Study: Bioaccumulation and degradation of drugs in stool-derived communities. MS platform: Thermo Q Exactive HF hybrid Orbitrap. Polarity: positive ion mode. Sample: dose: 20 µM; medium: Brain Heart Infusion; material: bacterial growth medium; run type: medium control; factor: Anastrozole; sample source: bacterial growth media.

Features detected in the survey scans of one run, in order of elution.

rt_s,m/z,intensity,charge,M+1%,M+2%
22,149.0234,5.3e5,-,-,-
22,279.1594,5.0e5,-,-,-
22,209.9461,4.6e5,-,-,-
22,185.9834,4.5e5,-,-,-
22,65.4877,3.7e5,-,-,-
22,449.8144,3.6e5,-,-,-
22,218.1540,3.5e5,-,-,-
22,537.5355,3.5e5,-,-,-
22,565.5670,3.3e5,-,-,-
22,223.9885,2.6e6,-,-,-
22,488.1942,1.7e6,-,-,-
22,490.1919,9.6e5,-,-,-
22,201.9911,7.4e5,-,-,-
22,228.0075,6.1e5,-,-,-
22,313.9288,4.8e5,-,-,-
22,91.0547,4.6e5,-,-,-
22,660.5777,4.4e5,-,-,-
22,630.4588,4.4e5,-,-,-
22,384.3475,3.5e5,-,-,-
22,180.0219,3.5e5,-,-,-
23,614.4640,2.6e6,-,-,-
23,605.3923,1.4e6,-,-,-
23,244.1809,1.3e6,-,-,-
23,358.2012,1.3e6,-,-,-
23,70.0657,5.0e5,-,-,-
23,160.9646,4.1e5,-,-,-
23,87.0445,3.7e6,-,-,-
23,351.2353,3.3e6,1,25,-
23,338.3419,1.1e6,-,-,-
23,73.7927,3.3e6,-,-,-
23,397.1196,2.4e6,-,-,-
23,179.1543,2.4e6,-,-,-
23,559.1654,1.9e6,1,39,-
23,213.1387,1.7e6,-,-,-
23,248.1479,1.2e6,-,-,-
23,202.1228,7.1e5,-,-,-
23,220.1698,6.7e5,-,-,-
23,195.1228,3.3e5,-,-,-
24,459.2406,3.6e6,1,18,-
24,130.0500,2.5e6,-,-,-
